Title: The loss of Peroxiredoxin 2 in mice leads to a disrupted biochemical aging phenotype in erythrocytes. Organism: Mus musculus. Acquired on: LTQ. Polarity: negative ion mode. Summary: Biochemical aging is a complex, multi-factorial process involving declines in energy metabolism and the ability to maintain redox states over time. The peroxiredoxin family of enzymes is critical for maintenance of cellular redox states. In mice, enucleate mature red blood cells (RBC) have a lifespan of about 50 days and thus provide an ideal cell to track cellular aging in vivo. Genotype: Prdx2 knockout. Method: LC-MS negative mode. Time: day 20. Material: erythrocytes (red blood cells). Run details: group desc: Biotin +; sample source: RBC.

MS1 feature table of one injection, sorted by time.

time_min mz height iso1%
6.05 351.4 8.0e3 -
6.05 611.0 5.9e3 -
6.05 677.8 5.0e3 -
6.05 388.4 4.1e3 -
6.05 372.3 7.7e3 -
6.05 708.6 5.2e3 -
6.05 416.4 4.3e3 -
6.05 272.3 4.0e3 -
6.05 274.3 3.9e3 -
6.05 471.0 3.6e3 -
6.05 714.8 3.2e3 -
6.06 261.3 1.6e4 -
6.06 326.5 1.1e4 -
6.06 845.3 9.6e3 -
6.06 863.4 7.3e3 -
6.06 583.6 5.6e3 -
6.06 402.1 5.2e3 -
6.06 266.3 3.7e3 -
6.06 768.5 2.6e3 -
6.07 324.8 9.5e3 -
6.07 618.6 8.7e3 -
6.07 352.4 7.0e3 -
6.07 440.5 7.0e3 -
6.07 849.1 6.6e3 76
6.07 680.8 6.4e3 -
6.07 391.3 5.2e3 -
6.07 696.5 4.2e3 -
6.07 929.1 4.1e3 -
6.07 437.5 4.0e3 -
6.07 898.8 3.6e3 -
6.07 436.4 2.8e3 -
6.07 475.5 1.1e4 -
6.07 357.0 9.5e3 -
6.07 125.1 8.9e3 -
6.07 476.5 6.9e3 -
6.07 732.6 5.8e3 -
6.07 536.6 5.5e3 -
6.07 596.1 5.1e3 -
6.07 655.5 4.7e3 -
6.07 688.2 4.7e3 -
6.07 156.3 4.3e3 -
6.07 710.5 4.0e3 -
6.08 722.0 1.4e4 -
6.08 138.2 1.1e4 -
6.08 592.6 7.8e3 -
6.08 595.5 5.7e3 -
6.08 706.4 5.2e3 -
6.08 807.2 4.8e3 -
6.08 498.4 4.5e3 -
6.08 247.2 4.0e3 -
6.08 387.5 3.8e3 -
6.08 697.7 3.3e3 -
6.08 945.7 2.8e3 -
6.09 792.5 1.5e4 -
6.09 280.5 1.0e4 -
6.09 264.3 9.0e3 -
6.09 314.3 5.8e3 -
6.09 606.7 5.3e3 -
6.09 429.4 5.1e3 -
6.09 715.8 4.5e3 -
6.09 752.6 4.4e3 -
6.09 482.5 4.3e3 -
6.09 854.3 4.3e3 -
6.09 466.9 3.9e3 -
6.09 822.8 3.7e3 80
6.09 383.3 3.6e3 -
6.09 777.5 8.1e3 -
6.09 375.3 6.6e3 -
6.09 915.6 6.6e3 -
6.09 479.4 6.5e3 -
6.09 265.2 6.0e3 -
6.09 632.6 5.9e3 -
6.09 654.6 5.8e3 -
6.09 608.4 5.2e3 -
6.09 305.3 3.7e3 -
6.09 362.4 2.4e3 -
6.09 586.5 2.0e3 -
6.10 766.5 1.3e4 -
6.10 358.7 8.0e3 -
6.10 864.5 6.0e3 -
6.10 710.1 5.9e3 -
6.10 930.0 5.8e3 -
6.10 384.7 5.8e3 -
6.10 679.8 5.3e3 -
6.10 897.1 4.9e3 -
6.10 610.0 4.8e3 -
6.10 414.8 4.6e3 -
6.10 322.6 4.6e3 -
6.10 355.5 4.5e3 -
6.10 564.6 3.4e3 -
6.10 639.9 3.2e3 -
6.10 238.1 1.9e3 -
6.11 120.2 1.3e4 -
6.11 105.8 9.1e3 -
6.11 776.6 8.4e3 -
6.11 908.1 7.1e3 -
6.11 651.7 6.3e3 -
6.11 793.5 5.4e3 -
6.11 389.3 4.1e3 -
6.11 394.7 4.0e3 -
6.11 535.1 3.4e3 -
6.11 693.5 8.6e3 -
6.11 709.5 8.4e3 -
6.11 327.0 8.2e3 -
6.11 880.1 6.2e3 -
6.11 692.2 6.0e3 -
6.11 856.4 5.8e3 -
6.11 868.2 5.0e3 -
6.11 415.5 4.8e3 -
6.11 240.2 4.5e3 -
6.11 392.2 4.5e3 -
6.11 706.8 4.5e3 -
6.11 337.3 3.9e3 -
6.11 806.8 3.9e3 -
6.11 592.8 3.8e3 -
6.11 697.3 3.4e3 -
6.11 735.7 3.4e3 -
6.11 386.0 3.3e3 -
6.11 919.9 2.8e3 -
6.12 807.9 1.1e4 -
6.12 392.7 1.1e4 -
6.12 667.6 6.7e3 -
6.12 439.0 6.0e3 -
6.12 871.7 5.6e3 -
6.12 798.8 5.4e3 -
6.12 677.9 4.6e3 -
6.12 708.0 4.3e3 -
6.12 825.3 3.7e3 78
6.12 432.6 2.4e3 -
6.13 806.2 8.2e3 -
6.13 371.1 7.7e3 -
6.13 128.2 7.0e3 -
6.13 268.5 5.4e3 -
6.13 422.5 5.1e3 -
6.13 863.9 5.1e3 -
6.13 307.4 4.7e3 -
6.13 356.3 3.4e3 -
6.13 336.3 3.4e3 -
6.13 909.4 3.2e3 -
6.14 723.5 1.0e4 -
6.14 884.9 9.5e3 -
6.14 661.8 9.2e3 -
6.14 160.3 6.7e3 -
6.14 878.5 5.5e3 -
6.14 357.7 5.3e3 -
6.14 342.3 5.2e3 -
6.14 855.3 5.0e3 -
6.14 216.2 4.7e3 -
6.14 652.7 4.6e3 -
6.14 703.7 4.5e3 -
6.14 504.8 4.3e3 -
6.14 428.9 3.8e3 -
6.14 596.5 3.3e3 -
6.14 493.7 3.3e3 -
6.14 673.7 2.8e3 -
6.14 836.2 1.1e4 -
6.14 372.0 6.2e3 -
6.14 461.4 5.2e3 -
6.14 395.5 5.2e3 -
6.14 312.6 4.9e3 -
6.14 701.5 4.8e3 -
6.14 597.6 4.2e3 -
6.14 489.3 3.7e3 -
6.14 433.6 3.4e3 -
6.14 538.5 2.6e3 -
6.15 420.6 1.1e4 -
6.15 902.7 8.5e3 73
6.15 915.9 6.9e3 -
6.15 357.3 6.7e3 -
6.15 700.5 5.6e3 -
6.15 829.7 4.9e3 -
6.15 204.2 4.8e3 -
6.15 678.7 4.5e3 -
6.15 582.5 4.0e3 -
6.15 735.0 3.9e3 -
6.15 657.6 3.6e3 -
6.15 641.4 3.5e3 -
6.16 805.3 1.0e4 -
6.16 777.7 6.5e3 73
6.16 196.1 6.4e3 -
6.16 709.0 6.2e3 -
6.16 889.3 5.9e3 82
6.16 795.3 5.5e3 -
6.16 389.0 4.8e3 -
6.16 273.2 4.4e3 -
6.16 563.7 4.3e3 -
6.16 598.4 2.8e3 -
6.16 234.2 2.7e3 -
6.16 886.0 1.0e4 -
6.16 373.7 9.7e3 -
6.16 667.3 6.9e3 -
6.16 695.6 6.2e3 46
6.16 203.1 6.0e3 -
6.16 822.3 4.5e3 -
6.16 370.7 4.2e3 -
6.16 665.6 3.7e3 -
6.16 930.8 3.0e3 -
6.16 378.9 3.0e3 -
6.17 178.3 6.6e3 -
6.17 665.0 5.9e3 -
6.17 217.2 4.4e3 -
6.17 507.9 3.9e3 -
6.17 669.7 2.9e3 -
6.17 421.8 2.9e3 -
6.18 212.2 1.3e4 -
6.18 722.6 1.2e4 -
6.18 329.5 9.8e3 -
6.18 371.3 7.4e3 -
6.18 848.3 7.3e3 -
6.18 460.6 7.3e3 -
6.18 382.8 6.4e3 -
6.18 438.1 6.3e3 -
6.18 222.2 5.6e3 -
6.18 236.1 5.5e3 -
6.18 692.9 4.0e3 -
6.18 263.3 3.4e3 -
6.18 453.5 2.8e3 -
6.18 400.6 9.9e3 -
6.18 804.6 9.8e3 -
6.18 270.3 8.8e3 -
6.18 915.7 8.7e3 -
6.18 338.6 7.6e3 -
6.18 846.5 7.6e3 -
6.18 693.7 6.7e3 -
6.18 226.2 6.2e3 -
6.18 701.7 5.0e3 -
6.18 688.5 4.9e3 -
6.18 479.4 3.9e3 -
6.18 370.3 3.8e3 -
6.18 828.7 3.5e3 -
6.18 919.0 3.2e3 -
6.18 767.8 2.5e3 -
6.19 181.1 9.8e3 -
6.19 209.1 9.4e3 -
6.19 233.2 8.2e3 -
6.19 879.9 7.9e3 54
6.19 637.8 7.0e3 -
6.19 476.5 6.3e3 -
6.19 126.2 6.0e3 -
6.19 664.5 5.9e3 -
6.19 366.5 5.6e3 -
6.19 429.3 4.7e3 -
6.19 706.0 4.7e3 -
6.19 721.6 4.5e3 -
6.19 428.0 4.5e3 -
6.19 342.3 3.9e3 -
6.19 454.5 3.8e3 -
6.19 308.4 3.5e3 -
6.19 607.6 3.1e3 -
6.19 490.8 2.8e3 -
6.20 372.6 1.5e4 -
6.20 330.6 1.4e4 -
6.20 886.6 1.2e4 -
6.20 168.2 1.1e4 -
6.20 352.7 8.8e3 -
6.20 552.6 8.8e3 55
6.20 439.5 8.0e3 -
6.20 776.5 6.4e3 -
6.20 258.7 6.3e3 -
6.20 431.5 6.2e3 -
6.20 724.6 5.8e3 -
6.20 385.3 5.2e3 -
6.20 433.3 5.1e3 -
6.20 218.2 5.1e3 -
6.20 884.0 4.5e3 -
6.20 705.2 3.9e3 -
6.20 324.3 3.8e3 -
6.20 707.1 3.8e3 -
6.20 835.7 8.9e3 56
6.20 860.6 8.1e3 -
6.20 339.6 7.6e3 -
6.20 689.8 7.0e3 -
6.20 679.2 6.5e3 -
6.20 194.2 5.9e3 -
6.20 480.4 5.8e3 -
6.20 842.2 5.8e3 -
6.20 732.9 5.7e3 -
6.20 443.3 5.0e3 -
6.20 691.5 4.9e3 -
6.20 742.5 4.5e3 -
6.20 752.6 4.1e3 -
6.20 394.3 3.9e3 -
6.20 893.9 3.7e3 -
6.20 377.3 3.4e3 -
6.20 238.2 3.3e3 -
6.20 358.2 3.3e3 -
6.20 435.5 2.6e3 -
6.21 750.5 1.2e4 -
6.21 847.9 1.1e4 -
6.21 631.0 1.1e4 -
6.21 720.5 7.7e3 -
6.21 631.9 7.7e3 -
6.21 328.0 7.0e3 -
6.21 343.2 6.8e3 -
6.21 368.4 6.0e3 -
6.21 592.6 5.9e3 -
6.21 793.3 5.8e3 -
6.21 708.2 5.0e3 -
6.21 681.5 4.4e3 -
6.21 287.4 4.4e3 -
6.21 864.4 3.7e3 -
6.21 745.7 1.8e3 -
6.22 373.2 1.5e4 -
6.22 374.2 7.1e3 -
6.22 188.2 6.5e3 -
6.22 437.4 4.9e3 -
6.22 382.5 4.9e3 -
6.22 638.9 4.7e3 -
6.22 248.2 3.9e3 -
6.22 292.3 3.3e3 -
6.22 323.0 3.3e3 -
6.22 337.6 2.8e3 -
6.23 846.0 1.1e4 -
6.23 210.1 9.3e3 -
6.23 868.1 9.3e3 60
6.23 352.4 7.8e3 -
6.23 367.4 7.6e3 -
6.23 700.8 3.4e3 -
6.23 838.6 3.3e3 -
6.23 449.4 3.2e3 -
6.23 506.1 1.2e4 -
6.23 415.3 8.9e3 -
6.23 848.3 8.7e3 75
6.23 796.5 8.6e3 -
6.23 878.3 6.4e3 -
6.23 845.1 4.4e3 -
6.23 841.7 4.4e3 -
6.23 884.8 3.9e3 -
6.23 686.6 3.6e3 -
6.23 388.4 2.9e3 -
6.23 594.6 2.0e3 -
6.24 902.1 9.6e3 -
6.24 859.5 8.4e3 -
6.24 732.6 5.8e3 -
6.24 386.9 5.7e3 -
6.24 304.4 5.0e3 -
6.24 344.4 4.8e3 -
6.24 224.2 4.4e3 -
6.24 883.0 3.8e3 -
6.24 828.2 3.4e3 -
6.24 509.0 2.7e3 -
6.24 677.8 2.6e3 -
6.24 931.1 1.5e3 -
6.25 506.5 9.1e3 -
6.25 400.2 8.3e3 -
6.25 588.6 7.3e3 -
6.25 570.6 4.7e3 -
6.25 407.8 4.6e3 -
6.25 273.2 4.4e3 -
6.25 571.6 3.2e3 -
6.25 383.4 3.1e3 -
6.25 622.9 3.0e3 -
6.25 593.7 2.9e3 -
6.25 710.5 2.9e3 -
6.25 777.8 2.6e3 -
6.25 877.5 1.2e4 -
6.25 144.2 1.0e4 -
6.25 872.6 8.1e3 -
6.25 880.2 4.7e3 -
6.25 160.2 4.7e3 -
6.25 885.5 4.4e3 -
6.25 737.6 4.2e3 -
6.25 680.3 4.2e3 -
6.25 478.5 4.1e3 -
6.25 439.1 3.9e3 -
6.25 582.5 3.6e3 -
6.25 666.1 3.6e3 -
6.25 349.3 3.2e3 -
6.25 905.7 2.5e3 -
6.25 550.6 2.4e3 -
6.25 724.7 2.4e3 -
6.25 578.6 1.9e3 -
6.25 687.8 1.8e3 -
6.26 399.1 1.0e4 -
6.26 821.2 8.6e3 -
6.26 810.5 7.6e3 66
6.26 507.1 7.2e3 -
6.26 811.7 7.0e3 -
6.26 455.3 5.8e3 -
6.26 738.6 5.7e3 -
6.26 677.4 5.5e3 -
6.26 324.9 5.4e3 -
6.26 441.5 5.1e3 -
6.26 867.7 4.4e3 -
6.26 861.1 4.0e3 -
6.26 491.7 3.5e3 -
6.26 696.0 3.3e3 -
6.26 428.6 2.6e3 -
6.26 553.4 2.3e3 -
6.27 630.5 1.4e4 -
6.27 152.2 1.4e4 -
6.27 329.2 1.2e4 -
6.27 372.9 1.2e4 -
6.27 795.2 1.1e4 32
6.27 774.6 9.6e3 38
6.27 401.0 8.3e3 -
6.27 392.8 7.4e3 -
6.27 505.5 6.8e3 -
6.27 251.2 6.3e3 -
6.27 667.4 6.1e3 -
